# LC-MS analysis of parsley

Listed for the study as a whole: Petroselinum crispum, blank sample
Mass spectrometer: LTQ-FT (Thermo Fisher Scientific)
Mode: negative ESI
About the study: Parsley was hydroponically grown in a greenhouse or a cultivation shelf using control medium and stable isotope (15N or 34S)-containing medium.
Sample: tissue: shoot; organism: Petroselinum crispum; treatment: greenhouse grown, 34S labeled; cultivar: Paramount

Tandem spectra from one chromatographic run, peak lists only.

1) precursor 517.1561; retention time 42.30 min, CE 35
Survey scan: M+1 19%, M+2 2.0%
399.2719 / 16%
400.3445 / 25%
401.1683 / 51%
418.2790 / 9%
419.1826 / 19%
461.1745 / 6%
473.1791 / 6%
474.1825 / 24%
475.2443 / 100%
500.4286 / 16%
501.2270 / 67%

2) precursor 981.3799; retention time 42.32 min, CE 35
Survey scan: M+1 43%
462.9476 / 87%
486.3980 / 36%
516.0552 / 62%
517.2722 / 82%
573.4136 / 30%
595.6054 / 18%
619.6086 / 16%
655.3165 / 32%
729.3354 / 40%
805.0105 / 100%
805.8613 / 70%
813.1561 / 55%
830.3759 / 81%
843.3763 / 21%
845.9553 / 68%
860.5220 / 84%
865.9193 / 24%
876.4744 / 29%
951.2312 / 30%
953.2183 / 19%

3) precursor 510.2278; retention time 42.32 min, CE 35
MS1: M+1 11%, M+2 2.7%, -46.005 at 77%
168.1688 / 4%
191.1314 / 4%
317.8421 / 8%
329.2841 / 4%
330.3151 / 5%
342.1168 / 7%
345.0812 / 4%
347.3470 / 20%
348.2975 / 68%
369.3029 / 4%
404.3632 / 6%
422.0394 / 6%
423.2162 / 9%
448.4788 / 4%
450.2485 / 6%
462.3931 / 14%
464.2098 / 100%
466.1607 / 16%
474.3023 / 5%
480.0981 / 12%
491.3575 / 33%
492.3883 / 23%

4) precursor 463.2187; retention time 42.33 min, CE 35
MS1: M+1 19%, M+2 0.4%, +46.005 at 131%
143.0346 / 9%
148.9785 / 100%
150.0340 / 11%
160.9736 / 7%
178.9272 / 15%
191.0629 / 35%
192.1096 / 5%
220.9646 / 7%
233.0732 / 10%
251.0518 / 10%
283.1812 / 6%
289.2136 / 9%
293.1275 / 28%
294.1779 / 9%
301.1056 / 5%
302.1606 / 5%
308.1578 / 11%
331.1403 / 30%
332.1686 / 11%
419.9702 / 4%
445.3235 / 5%
446.3977 / 8%

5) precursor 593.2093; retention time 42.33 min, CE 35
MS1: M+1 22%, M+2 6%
299.2646 / 7%
353.1575 / 5%
383.2014 / 7%
389.3171 / 3%
417.2057 / 54%
455.3439 / 10%
461.3054 / 9%
464.4561 / 5%
473.2742 / 15%
503.1441 / 5%
523.1053 / 19%
531.2014 / 4%
533.2351 / 4%
547.1936 / 6%
549.3365 / 100%
575.3972 / 30%

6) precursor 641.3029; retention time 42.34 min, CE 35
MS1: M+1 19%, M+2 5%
447.3860 / 22%
465.3435 / 100%
579.4130 / 4%
623.2739 / 39%

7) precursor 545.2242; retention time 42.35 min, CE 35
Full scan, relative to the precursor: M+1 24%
175.1336 / 4%
192.9914 / 100%
235.1229 / 20%
337.0929 / 75%
338.2516 / 5%
355.1265 / 24%
356.1536 / 5%
417.2667 / 3%
418.1830 / 6%
501.3209 / 5%
527.1887 / 4%

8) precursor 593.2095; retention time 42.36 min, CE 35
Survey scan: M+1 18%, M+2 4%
299.1881 / 9%
311.1108 / 3%
383.2267 / 5%
389.2061 / 3%
413.3069 / 3%
417.2920 / 39%
455.2408 / 11%
461.5564 / 3%
473.2194 / 16%
523.2316 / 9%
533.4343 / 4%
549.3130 / 100%
557.2047 / 4%
575.3729 / 31%

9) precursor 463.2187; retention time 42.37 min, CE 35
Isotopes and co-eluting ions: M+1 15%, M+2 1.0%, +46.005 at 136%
142.9095 / 8%
148.9358 / 100%
150.1403 / 18%
160.9851 / 18%
178.9658 / 18%
191.0843 / 49%
192.0412 / 13%
233.1661 / 11%
234.1622 / 8%
250.9242 / 7%
252.0339 / 6%
283.1284 / 14%
284.2258 / 9%
289.3308 / 19%
293.0759 / 32%
294.0194 / 17%
302.2101 / 8%
308.1392 / 13%
331.1398 / 31%
332.1913 / 19%
369.1425 / 8%
446.4186 / 16%

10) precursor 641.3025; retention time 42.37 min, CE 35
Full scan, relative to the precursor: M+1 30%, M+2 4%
447.3282 / 23%
465.3495 / 100%
579.2940 / 3%
623.3159 / 39%

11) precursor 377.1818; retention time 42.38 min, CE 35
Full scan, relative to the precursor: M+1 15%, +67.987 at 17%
179.0330 / 4%
197.1957 / 28%
215.1918 / 100%
217.2478 / 4%
229.2827 / 7%
299.3097 / 3%
311.1172 / 10%
317.2078 / 6%
329.2483 / 4%
334.1807 / 3%
347.1622 / 10%
348.1096 / 5%
349.4041 / 6%
359.3691 / 77%

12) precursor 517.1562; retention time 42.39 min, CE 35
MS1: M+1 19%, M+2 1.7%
399.1844 / 70%
417.1406 / 22%
459.2360 / 4%
473.2414 / 100%
499.2292 / 63%

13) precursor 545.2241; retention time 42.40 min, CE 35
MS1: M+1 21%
174.9872 / 4%
193.0719 / 100%
235.0485 / 30%
337.0887 / 75%
338.0900 / 4%
355.0917 / 30%
356.1761 / 3%
399.1748 / 4%
417.0783 / 5%
418.2333 / 6%
419.1929 / 3%
527.2692 / 4%

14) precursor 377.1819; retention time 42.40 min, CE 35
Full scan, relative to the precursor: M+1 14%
182.2267 / 4%
184.7943 / 8%
197.1288 / 26%
213.0495 / 4%
215.0822 / 100%
242.8260 / 4%
257.2014 / 4%
261.0131 / 3%
289.1619 / 5%
311.1256 / 16%
317.0568 / 4%
320.9776 / 9%
333.2300 / 7%
347.2880 / 9%
357.4379 / 8%
359.3102 / 90%

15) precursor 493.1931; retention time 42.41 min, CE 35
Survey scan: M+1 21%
155.1022 / 17%
199.0506 / 100%
293.1736 / 12%
319.2043 / 4%
331.2990 / 5%
361.2306 / 10%
403.1795 / 10%
433.0914 / 3%
449.1793 / 17%
475.3920 / 8%

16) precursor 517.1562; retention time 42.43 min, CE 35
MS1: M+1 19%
399.1724 / 66%
417.2328 / 21%
459.2018 / 3%
473.1297 / 100%
499.2851 / 60%

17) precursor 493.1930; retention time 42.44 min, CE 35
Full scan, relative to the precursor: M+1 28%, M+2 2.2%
155.1187 / 19%
199.1394 / 100%
293.2488 / 10%
361.2791 / 6%
403.2709 / 11%
433.1584 / 3%
449.2202 / 14%
474.8017 / 6%
475.4270 / 6%

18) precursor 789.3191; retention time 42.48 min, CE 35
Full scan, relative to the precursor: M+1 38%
301.2690 / 8%
365.4438 / 5%
423.3430 / 7%
451.4162 / 5%
465.3464 / 5%
563.1071 / 10%
606.4195 / 6%
608.1017 / 9%
613.3683 / 14%
627.2323 / 100%
671.4137 / 5%
699.2962 / 5%
727.4037 / 5%
730.3747 / 16%
734.9697 / 7%
736.3394 / 6%
745.3286 / 20%
753.2301 / 7%
762.5805 / 5%
767.4993 / 5%
770.2623 / 21%
771.3918 / 35%

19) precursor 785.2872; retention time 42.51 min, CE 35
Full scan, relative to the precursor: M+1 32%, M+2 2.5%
327.3284 / 8%
393.0192 / 7%
429.2769 / 7%
438.0697 / 8%
447.1089 / 11%
493.4584 / 8%
591.3293 / 19%
605.2849 / 18%
608.7131 / 6%
609.3871 / 100%
623.4526 / 15%
662.3262 / 55%
679.2034 / 6%
699.3895 / 15%
705.4610 / 6%
713.4966 / 11%
723.5751 / 21%
737.2154 / 24%
741.1910 / 32%
755.3312 / 8%
765.8627 / 19%
767.5215 / 91%

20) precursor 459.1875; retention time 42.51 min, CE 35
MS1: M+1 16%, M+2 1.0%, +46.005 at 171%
148.9786 / 14%
161.1063 / 14%
191.0730 / 9%
233.0673 / 9%
293.0586 / 17%
327.1428 / 100%
415.1883 / 6%
441.3083 / 6%

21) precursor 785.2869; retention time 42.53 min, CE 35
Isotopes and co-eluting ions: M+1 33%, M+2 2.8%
225.9680 / 9%
285.2569 / 16%
302.9745 / 10%
324.9475 / 10%
380.2488 / 7%
432.6646 / 8%
447.4229 / 19%
458.9718 / 7%
485.2330 / 13%
564.1705 / 10%
591.3006 / 10%
605.4246 / 8%
609.2103 / 100%
623.3735 / 20%
660.0958 / 12%
662.1263 / 52%
664.8295 / 8%
671.8000 / 8%
705.2510 / 16%
737.5018 / 8%
741.4406 / 8%
767.3524 / 77%

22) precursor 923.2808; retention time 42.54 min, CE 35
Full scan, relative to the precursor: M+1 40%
389.1141 / 19%
483.4756 / 29%
501.3005 / 10%
504.7781 / 13%
523.2344 / 75%
555.5967 / 21%
585.6169 / 21%
629.4720 / 10%
641.1359 / 30%
717.6245 / 19%
743.4229 / 26%
747.3072 / 54%
761.4680 / 57%
833.0341 / 15%
863.3245 / 25%
874.8856 / 20%
879.3132 / 46%
893.2371 / 25%
905.2482 / 100%

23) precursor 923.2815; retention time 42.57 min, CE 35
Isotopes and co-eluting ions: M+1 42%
416.9376 / 40%
439.4372 / 16%
553.4321 / 11%
599.2463 / 25%
629.2953 / 100%
666.3498 / 20%
747.1241 / 18%
747.8284 / 41%
761.5408 / 21%
861.1900 / 15%
905.5609 / 52%

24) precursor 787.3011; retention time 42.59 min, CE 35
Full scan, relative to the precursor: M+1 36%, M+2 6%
283.3400 / 5%
325.2742 / 8%
449.8125 / 8%
459.0500 / 7%
485.2826 / 5%
523.3375 / 3%
573.0712 / 6%
579.1323 / 7%
589.3082 / 15%
598.4824 / 9%
605.0817 / 3%
607.3726 / 100%
611.4211 / 58%
625.2944 / 9%
663.3443 / 7%
666.4158 / 11%
698.2417 / 6%
743.3307 / 8%
744.5483 / 18%
768.4074 / 43%
769.4395 / 59%

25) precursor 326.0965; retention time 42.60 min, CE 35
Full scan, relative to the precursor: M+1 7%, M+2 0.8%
100.9948 / 11%
112.9165 / 10%
118.9462 / 56%
120.1122 / 17%
159.0076 / 7%
160.9453 / 51%
162.1425 / 14%
163.0176 / 100%
163.9873 / 31%

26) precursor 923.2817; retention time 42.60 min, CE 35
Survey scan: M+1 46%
353.1385 / 17%
428.9368 / 15%
459.5071 / 33%
463.1009 / 10%
503.1351 / 20%
597.9464 / 16%
599.5560 / 27%
612.7048 / 27%
615.3047 / 29%
617.4557 / 12%
630.3720 / 28%
748.3382 / 49%
754.4510 / 39%
762.2958 / 100%
804.2762 / 25%
828.3758 / 43%
832.5784 / 19%
862.0256 / 25%
864.5381 / 30%
880.3915 / 70%
890.5182 / 26%
906.3118 / 24%

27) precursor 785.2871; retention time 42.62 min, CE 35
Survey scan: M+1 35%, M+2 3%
284.0659 / 5%
448.4671 / 37%
563.5850 / 18%
579.5939 / 34%
587.2740 / 28%
606.0010 / 12%
609.1235 / 11%
610.3959 / 59%
665.2372 / 22%
682.3170 / 10%
696.4977 / 27%
738.3848 / 13%
768.4724 / 100%

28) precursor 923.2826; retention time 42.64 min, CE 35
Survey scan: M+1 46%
325.1713 / 41%
561.5889 / 67%
580.1381 / 29%
586.1874 / 15%
599.1268 / 17%
600.0977 / 35%
629.4955 / 60%
630.2910 / 90%
671.4046 / 18%
672.1552 / 23%
761.6850 / 100%
762.4264 / 87%
784.1259 / 42%
802.1440 / 17%
806.3343 / 16%
818.2430 / 20%
828.4433 / 35%
854.1666 / 49%
862.3211 / 68%
864.2663 / 14%
880.2303 / 27%
906.5368 / 44%

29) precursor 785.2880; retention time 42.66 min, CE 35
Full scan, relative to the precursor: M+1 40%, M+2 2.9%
327.0749 / 20%
465.0787 / 17%
563.8229 / 25%
589.4879 / 13%
607.3774 / 86%
611.0070 / 27%
611.6082 / 17%
625.2906 / 67%
751.3204 / 11%
768.2687 / 43%
769.5726 / 100%

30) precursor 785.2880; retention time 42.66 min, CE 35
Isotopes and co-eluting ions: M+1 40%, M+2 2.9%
386.1511 / 7%
447.3965 / 12%
579.5624 / 7%
592.2194 / 11%
661.9992 / 16%
663.3464 / 9%
726.5678 / 6%
742.3327 / 8%
767.3536 / 14%
768.4860 / 100%

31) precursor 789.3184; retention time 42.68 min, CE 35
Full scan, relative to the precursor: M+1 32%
269.1563 / 45%
325.1766 / 14%
331.1614 / 31%
447.2491 / 18%
451.6585 / 15%
457.2771 / 9%
465.0201 / 17%
520.2621 / 19%
608.1243 / 33%
609.4963 / 19%
613.2451 / 31%
627.4585 / 44%
708.3753 / 12%
761.2459 / 9%
771.0609 / 100%

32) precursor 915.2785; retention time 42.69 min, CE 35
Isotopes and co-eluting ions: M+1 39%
343.2708 / 89%
545.4609 / 40%
589.5472 / 51%
609.4173 / 89%
735.4892 / 52%
739.5538 / 67%
753.4561 / 81%
754.5179 / 100%
855.1381 / 46%
885.4360 / 57%

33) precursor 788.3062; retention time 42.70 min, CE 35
288.1921 / 30%
295.3127 / 30%
374.7024 / 20%
450.6521 / 17%
479.2452 / 36%
608.5114 / 17%
611.3201 / 27%
622.3013 / 39%
680.3226 / 31%
701.1760 / 27%
769.2803 / 74%
770.4150 / 100%

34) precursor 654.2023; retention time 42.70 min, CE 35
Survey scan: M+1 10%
300.1700 / 16%
328.1704 / 7%
385.9467 / 11%
416.3083 / 16%
418.2946 / 22%
439.1304 / 8%
478.2330 / 32%
492.3705 / 25%
523.3702 / 20%
532.3555 / 17%
564.1818 / 12%
564.8664 / 6%
576.2805 / 9%
579.3076 / 9%
594.4615 / 22%
606.2547 / 14%
618.1408 / 8%
621.2542 / 7%
622.2413 / 100%
626.3273 / 12%
635.4517 / 7%
636.1456 / 18%

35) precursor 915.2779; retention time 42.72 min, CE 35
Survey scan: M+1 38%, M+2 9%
551.2914 / 73%
563.2493 / 79%
664.2630 / 100%
738.2816 / 69%
739.2433 / 100%
825.3807 / 54%
897.3256 / 74%

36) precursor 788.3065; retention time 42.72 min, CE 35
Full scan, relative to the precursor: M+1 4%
272.9620 / 9%
449.1685 / 38%
476.3170 / 29%
563.2632 / 12%
612.3145 / 100%
625.4388 / 88%
626.4353 / 15%
673.3932 / 19%
742.4990 / 18%
770.2989 / 32%

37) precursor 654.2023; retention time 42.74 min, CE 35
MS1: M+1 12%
326.0769 / 16%
438.6976 / 8%
442.9697 / 12%
458.3584 / 19%
462.4143 / 12%
470.3349 / 15%
474.4291 / 17%
478.3499 / 25%
503.4832 / 9%
529.0975 / 9%
532.3266 / 20%
588.4725 / 9%
591.1877 / 11%
592.4371 / 13%
594.5717 / 9%
609.9756 / 15%
610.6440 / 11%
621.6368 / 23%
622.3138 / 100%
625.5763 / 10%
626.3860 / 11%
636.2905 / 63%

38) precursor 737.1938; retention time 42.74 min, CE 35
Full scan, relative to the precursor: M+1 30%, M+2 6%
263.8929 / 6%
293.2909 / 7%
295.8903 / 4%
297.0581 / 10%
307.3169 / 5%
309.2817 / 46%
310.2877 / 7%
312.3424 / 10%
324.0772 / 14%
327.2376 / 87%
339.1917 / 100%
364.2396 / 13%
443.0552 / 4%
448.0829 / 5%
456.4213 / 8%
559.0015 / 13%
560.2343 / 6%
573.0801 / 16%
574.3619 / 9%
639.5797 / 6%
677.2465 / 11%
719.2631 / 19%

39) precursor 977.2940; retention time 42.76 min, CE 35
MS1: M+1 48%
395.2624 / 21%
402.9717 / 56%
447.4339 / 36%
469.8988 / 18%
530.8284 / 46%
534.2941 / 59%
545.2778 / 43%
563.3625 / 21%
653.1365 / 27%
683.3287 / 100%
737.5064 / 23%
753.4542 / 21%
797.2389 / 30%
801.0649 / 94%
839.3271 / 16%
841.1686 / 24%
865.4435 / 48%
889.5131 / 55%
895.4764 / 80%
933.2520 / 16%

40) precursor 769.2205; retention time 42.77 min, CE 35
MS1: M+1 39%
252.8947 / 20%
298.1750 / 59%
299.2777 / 31%
329.2927 / 30%
400.0388 / 37%
405.2499 / 28%
559.1263 / 23%
567.1646 / 27%
574.6464 / 36%
579.6309 / 25%
593.1180 / 88%
603.1729 / 20%
607.1566 / 56%
627.3051 / 45%
680.4651 / 21%
683.2869 / 58%
689.3445 / 31%
707.9885 / 23%
709.1925 / 100%
721.1602 / 20%
725.6207 / 84%
751.5427 / 39%

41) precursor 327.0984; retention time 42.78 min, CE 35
100.8961 / 14%
101.9492 / 6%
113.0079 / 12%
113.9550 / 5%
118.9731 / 57%
119.9944 / 32%
121.0325 / 14%
159.0153 / 5%
160.1150 / 5%
161.0342 / 44%
162.0545 / 29%
162.9582 / 100%
163.9931 / 59%
165.0077 / 49%

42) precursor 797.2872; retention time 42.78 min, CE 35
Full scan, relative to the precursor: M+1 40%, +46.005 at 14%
229.2037 / 32%
263.3129 / 34%
266.1793 / 55%
268.2320 / 66%
269.2335 / 100%
271.1378 / 19%
311.2184 / 27%
352.9207 / 92%
429.3981 / 22%
546.2209 / 23%
585.1818 / 25%
617.6095 / 54%
621.0895 / 20%
635.3292 / 65%
648.1601 / 20%
711.2082 / 24%
747.6075 / 36%
750.8862 / 60%
753.4772 / 50%
761.6375 / 32%
762.2768 / 31%
779.4642 / 30%

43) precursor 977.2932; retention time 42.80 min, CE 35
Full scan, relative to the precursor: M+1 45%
353.1642 / 12%
385.2196 / 16%
413.1637 / 15%
417.4186 / 19%
501.3000 / 13%
544.9776 / 14%
650.6791 / 43%
655.1093 / 11%
661.4822 / 18%
683.3780 / 17%
721.2125 / 12%
767.4230 / 22%
801.3892 / 71%
815.4518 / 18%
839.5094 / 21%
841.3217 / 29%
857.5563 / 22%
895.3941 / 87%
897.5493 / 27%
944.4351 / 21%
947.0075 / 12%
959.1646 / 100%

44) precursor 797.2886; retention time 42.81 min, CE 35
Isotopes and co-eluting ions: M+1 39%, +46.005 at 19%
224.9692 / 19%
240.1022 / 10%
242.1627 / 16%
268.2139 / 100%
269.1100 / 33%
341.2250 / 10%
371.1759 / 19%
394.7487 / 21%
472.3967 / 23%
550.2170 / 36%
575.0341 / 49%
595.5500 / 32%
603.3168 / 26%
621.3003 / 31%
651.5457 / 21%
674.9197 / 31%
679.1254 / 12%
681.5725 / 31%
753.5651 / 80%
761.6902 / 24%
779.2751 / 67%
780.4891 / 35%

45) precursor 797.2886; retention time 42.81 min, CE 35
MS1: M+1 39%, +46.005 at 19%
537.4641 / 3%
595.3190 / 5%
623.4174 / 4%
627.5905 / 5%
637.3243 / 100%
711.2937 / 5%
719.2934 / 3%
739.3998 / 4%
749.2593 / 3%
755.4725 / 27%
780.9725 / 14%
781.6408 / 6%

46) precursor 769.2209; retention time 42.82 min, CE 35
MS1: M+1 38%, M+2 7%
237.2969 / 30%
296.1191 / 100%
306.0103 / 17%
533.3842 / 39%
544.8917 / 34%
546.4057 / 47%
556.3570 / 46%
593.0927 / 29%
597.2846 / 25%
606.7486 / 56%
647.4717 / 31%
678.5716 / 53%
683.3919 / 27%
687.4265 / 55%
709.4348 / 71%
725.1424 / 48%
727.0052 / 27%
739.5683 / 60%
750.4144 / 34%
751.5132 / 100%

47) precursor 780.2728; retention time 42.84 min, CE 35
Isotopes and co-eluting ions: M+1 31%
302.2135 / 39%
389.4720 / 56%
415.3303 / 64%
535.0220 / 100%
604.5311 / 90%
646.5056 / 95%
672.4794 / 55%
708.4447 / 53%
736.2938 / 39%

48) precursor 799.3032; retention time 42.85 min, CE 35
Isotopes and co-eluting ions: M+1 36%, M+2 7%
268.9016 / 6%
269.7990 / 4%
325.2671 / 6%
576.2735 / 4%
595.3014 / 7%
622.4160 / 7%
623.2225 / 17%
637.2291 / 100%
651.4023 / 8%
676.5067 / 10%
678.3655 / 11%
709.3892 / 5%
725.6393 / 4%
739.2166 / 8%
755.4893 / 42%
767.0941 / 4%
769.4936 / 5%
781.3203 / 32%

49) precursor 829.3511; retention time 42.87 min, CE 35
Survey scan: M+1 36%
315.8403 / 9%
325.1009 / 50%
340.8208 / 15%
473.4816 / 30%
503.0039 / 14%
623.3809 / 11%
649.3452 / 96%
652.3721 / 9%
653.3568 / 100%
662.9929 / 13%
665.2518 / 10%
667.1958 / 36%
721.0839 / 9%
739.3671 / 17%
745.3525 / 10%
747.2849 / 9%
749.3128 / 10%
785.3129 / 39%
793.1730 / 23%
797.5690 / 10%
810.5408 / 16%
811.3646 / 76%

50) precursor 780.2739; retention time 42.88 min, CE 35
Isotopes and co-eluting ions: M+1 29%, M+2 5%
345.1154 / 10%
400.3033 / 12%
417.2415 / 29%
417.9496 / 33%
527.1295 / 17%
577.1740 / 28%
600.0416 / 15%
617.2731 / 69%
618.3331 / 100%
642.3501 / 50%
659.6620 / 16%
664.7177 / 23%
698.1512 / 61%
718.0295 / 12%
720.4487 / 76%
737.4890 / 53%
744.3298 / 43%
762.3895 / 81%

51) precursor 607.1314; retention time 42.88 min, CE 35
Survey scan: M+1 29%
269.0674 / 100%

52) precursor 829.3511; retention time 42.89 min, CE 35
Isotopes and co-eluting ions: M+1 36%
313.0896 / 14%
473.6721 / 19%
474.4534 / 24%
503.2603 / 46%
504.3253 / 29%
538.1069 / 23%
603.6631 / 17%
650.5009 / 100%
654.3831 / 80%
668.3629 / 27%
710.4619 / 27%
720.3794 / 16%
721.8389 / 15%
722.4478 / 23%
732.6323 / 20%
743.9752 / 22%
749.6143 / 13%
768.3016 / 28%
770.3365 / 14%
798.2802 / 18%
812.4438 / 82%
813.1306 / 14%

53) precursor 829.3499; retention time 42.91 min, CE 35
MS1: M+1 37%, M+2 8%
283.1448 / 9%
299.1934 / 20%
300.2231 / 13%
301.1140 / 15%
325.1121 / 100%
473.1835 / 20%
502.8925 / 15%
648.5028 / 9%
649.4991 / 32%
653.2037 / 45%
667.2292 / 16%
709.2625 / 10%
721.1739 / 13%
723.0775 / 11%
729.1360 / 19%
751.2221 / 13%
767.3049 / 11%
769.2491 / 9%
785.2211 / 35%
793.1146 / 13%
810.3312 / 20%
811.3950 / 29%

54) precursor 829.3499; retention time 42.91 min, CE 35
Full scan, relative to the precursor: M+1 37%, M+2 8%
284.1762 / 21%
325.8755 / 23%
404.3063 / 36%
473.1445 / 42%
474.3997 / 17%
488.1914 / 16%
503.5553 / 19%
636.9257 / 17%
642.8205 / 22%
649.8422 / 17%
650.4576 / 74%
654.4508 / 55%
668.1618 / 56%
696.3688 / 26%
707.5916 / 21%
715.0955 / 34%
740.4444 / 26%
770.0468 / 42%
786.4714 / 57%
794.4908 / 24%
799.5800 / 25%
812.3546 / 100%

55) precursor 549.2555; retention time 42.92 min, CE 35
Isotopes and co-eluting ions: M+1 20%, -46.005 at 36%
156.9184 / 5%
175.0135 / 10%
214.9530 / 7%
331.2670 / 8%
339.2327 / 5%
369.3099 / 8%
373.1973 / 10%
387.2048 / 7%
416.2623 / 9%
417.3752 / 8%
427.2893 / 8%
445.2736 / 34%
487.1978 / 5%
488.4816 / 7%
489.2972 / 57%
503.2779 / 100%
505.3431 / 7%
506.3027 / 23%
507.3015 / 51%
513.4399 / 12%
530.5677 / 15%
531.3116 / 63%

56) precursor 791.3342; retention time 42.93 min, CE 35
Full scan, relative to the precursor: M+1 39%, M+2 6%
397.0074 / 6%
417.1951 / 8%
429.1465 / 5%
585.3121 / 43%
611.1950 / 20%
615.3666 / 4%
627.2158 / 8%
628.7455 / 15%
629.3508 / 100%
653.4333 / 4%
659.3906 / 3%
671.3890 / 4%
747.1199 / 5%
773.1525 / 22%

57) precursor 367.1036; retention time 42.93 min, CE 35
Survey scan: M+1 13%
116.9370 / 8%
119.0429 / 100%
152.8095 / 4%
162.9919 / 11%
187.1647 / 5%
203.0048 / 9%
204.9141 / 5%
307.1705 / 3%
322.9088 / 3%
349.1728 / 9%

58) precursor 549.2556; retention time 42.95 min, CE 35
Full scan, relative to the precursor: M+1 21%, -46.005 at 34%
503.1548 / 100%

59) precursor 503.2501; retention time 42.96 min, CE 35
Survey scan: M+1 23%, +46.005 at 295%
149.1162 / 52%
149.9276 / 12%
161.0446 / 21%
167.8915 / 21%
191.0297 / 100%
220.1281 / 27%
220.9184 / 48%
250.9910 / 65%
255.2578 / 13%
275.1596 / 16%
293.1365 / 56%
299.1329 / 35%
301.0490 / 75%
311.0751 / 84%
341.1774 / 25%
399.0633 / 15%
415.1178 / 45%
443.2620 / 21%
459.2154 / 37%
484.6999 / 19%
485.3689 / 70%
488.1744 / 48%

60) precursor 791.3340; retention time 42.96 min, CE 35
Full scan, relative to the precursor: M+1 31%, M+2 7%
244.7848 / 3%
540.1490 / 5%
585.1591 / 49%
597.5504 / 4%
611.3437 / 15%
627.0707 / 5%
629.2720 / 100%
630.1210 / 4%
647.2070 / 3%
659.1381 / 6%
668.3526 / 5%
671.3668 / 4%
703.0616 / 3%
705.2181 / 14%
743.1686 / 9%
747.2802 / 10%
773.2224 / 15%
